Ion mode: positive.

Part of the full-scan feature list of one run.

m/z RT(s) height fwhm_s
443.338 889 4.5e1 7
354.329 889 3.7e1 5
436.379 889 3.6e1 4
528.420 889 1.0e2 6
563.541 889 8.2e1 3
572.448 889 6.9e1 6
479.437 889 5.0e1 6
401.284 889 4.3e1 18
282.762 889 4.2e1 3
606.591 889 4.1e1 7
523.482 889 4.1e1 4
510.492 890 5.0e1 3
453.418 890 4.7e1 8
562.523 890 4.7e1 6
266.254 890 3.9e1 13
532.488 890 3.8e1 4
426.400 890 3.7e1 11
424.371 891 6.5e1 9
746.566 891 5.5e1 6
489.414 891 4.2e1 9
604.564 891 4.1e1 4
614.483 891 9.2e1 4
578.558 891 4.6e1 18
384.205 892 7.3e1 10
540.447 892 5.5e1 3
445.319 892 4.9e1 13
590.558 892 3.8e1 5
454.437 892 7.2e1 3
508.481 892 5.7e1 5
445.330 892 5.6e1 4
475.402 892 4.9e1 3
493.457 892 4.7e1 11
450.402 892 4.6e1 3
618.600 892 3.9e1 5
528.412 893 9.7e1 3
454.369 893 6.1e1 3
481.449 893 5.5e1 3
588.545 893 4.3e1 4
542.434 893 6.6e1 12
366.323 893 5.3e1 8
422.365 893 4.5e1 7
622.618 893 4.2e1 7
564.547 894 7.8e1 15
338.199 894 6.2e1 8
504.455 894 7.9e1 5
284.914 894 6.0e1 11
502.432 894 5.0e1 9
566.558 894 5.0e1 8
505.451 894 4.8e1 10
644.498 894 3.7e1 3
438.392 895 8.7e1 5
529.431 895 7.3e1 5
450.409 895 4.8e1 4
584.477 895 4.7e1 5
408.356 895 4.5e1 6
485.382 895 4.2e1 6
558.488 895 3.6e1 10
608.613 895 3.7e1 7
582.592 895 3.6e1 11
563.544 896 1.1e2 9
141.986 896 8.4e1 5
516.454 896 6.0e1 5
423.340 896 5.1e1 6
456.454 896 4.6e1 5
594.598 896 4.5e1 5
548.508 896 6.2e1 12
544.473 896 4.4e1 6
442.431 896 4.0e1 5
440.356 897 9.4e1 12
628.512 897 5.7e1 10
538.518 897 4.8e1 3
638.279 897 4.1e1 3
357.263 897 3.7e1 11
602.562 897 3.6e1 10
478.436 897 1.1e2 36
658.503 897 8.8e1 5
542.445 897 6.9e1 7
284.915 897 6.9e1 5
477.418 897 4.4e1 5
397.329 897 3.7e1 6
535.497 897 3.6e1 8
730.558 897 3.6e1 13
282.688 898 1.2e2 11
338.196 898 6.7e1 4
282.760 898 6.5e1 8
540.441 898 6.4e1 17
550.526 898 5.6e1 5
384.196 898 5.4e1 6
580.583 898 4.8e1 5
620.608 898 4.5e1 4
462.408 898 4.2e1 6
557.461 898 3.9e1 8
509.485 898 3.8e1 5
466.435 898 1.0e2 25
550.517 898 6.5e1 10
396.334 898 6.0e1 22
338.201 898 5.9e1 4
436.379 898 5.8e1 5
422.364 898 4.4e1 4
174.962 898 3.8e1 4
554.448 899 5.8e1 3
565.548 899 4.8e1 9
459.352 899 4.3e1 4
512.414 899 6.4e1 14
604.576 899 5.4e1 3
518.466 900 7.8e1 5
380.326 900 5.8e1 29
440.422 900 4.6e1 3
379.304 900 4.6e1 12
503.437 900 3.8e1 3
523.500 900 3.8e1 10
506.467 900 9.4e1 9
424.364 900 7.7e1 10
475.409 900 5.9e1 8
606.590 900 5.4e1 6
442.436 900 4.9e1 17
572.454 901 9.0e1 4
481.454 901 6.0e1 8
527.432 901 4.6e1 10
439.393 901 4.6e1 6
521.491 901 4.6e1 5
599.429 901 4.0e1 4
454.402 901 1.3e2 5
336.321 901 8.5e1 7
562.528 901 7.0e1 10
445.326 901 6.0e1 7
495.469 901 5.3e1 14
509.474 901 5.3e1 7
538.527 901 5.0e1 6
408.356 901 5.0e1 4
600.461 901 4.9e1 5
574.535 901 3.9e1 5
526.441 902 1.0e2 4
490.429 902 6.8e1 5
476.413 902 5.7e1 4
533.472 902 5.4e1 7
366.315 902 5.4e1 5
479.433 902 5.1e1 10
521.481 902 4.8e1 14
494.813 902 3.8e1 8
614.491 902 1.2e2 16
576.548 902 5.7e1 13
149.951 902 4.3e1 5
632.600 902 4.2e1 5
354.330 903 1.0e2 8
496.482 903 8.6e1 7
608.606 903 5.0e1 7
642.508 903 4.9e1 5
804.605 903 4.3e1 8
600.542 903 4.1e1 5
474.400 903 4.0e1 4
580.567 903 6.2e1 8
149.022 903 4.7e1 10
469.448 903 4.4e1 4
587.518 903 3.5e1 4
452.408 904 1.1e2 38
223.988 904 8.9e1 23
616.575 904 4.8e1 5
659.517 904 4.6e1 15
660.644 904 3.7e1 3
466.428 904 1.1e2 8
620.600 904 5.7e1 5
669.262 904 5.1e1 4
571.463 904 5.0e1 10
578.558 905 6.9e1 19
495.469 905 6.5e1 3
623.631 905 5.9e1 7
590.552 905 5.7e1 6
535.500 905 4.6e1 3
527.426 905 4.3e1 7
526.535 905 4.2e1 5
411.350 905 3.7e1 8
419.333 905 3.6e1 7
653.256 905 7.2e1 7
521.483 905 6.7e1 3
574.530 905 4.9e1 3
425.369 905 4.2e1 3
511.385 905 3.6e1 5
440.362 906 1.2e2 5
464.414 906 7.2e1 5
594.582 906 5.6e1 4
110.018 906 4.8e1 36
463.398 906 4.2e1 4
437.380 906 3.5e1 5
670.272 906 3.5e1 4
490.436 906 7.8e1 18
538.515 906 6.5e1 3
507.460 906 5.5e1 8
519.468 906 5.2e1 17
149.025 906 4.7e1 9
760.577 906 4.3e1 4
149.955 906 4.2e1 4
635.262 906 3.9e1 5
449.383 906 3.6e1 7
308.293 907 1.3e2 11
678.201 907 9.1e1 8
550.525 907 8.2e1 4
669.253 907 5.9e1 5
511.492 907 5.5e1 5
505.448 907 5.1e1 4
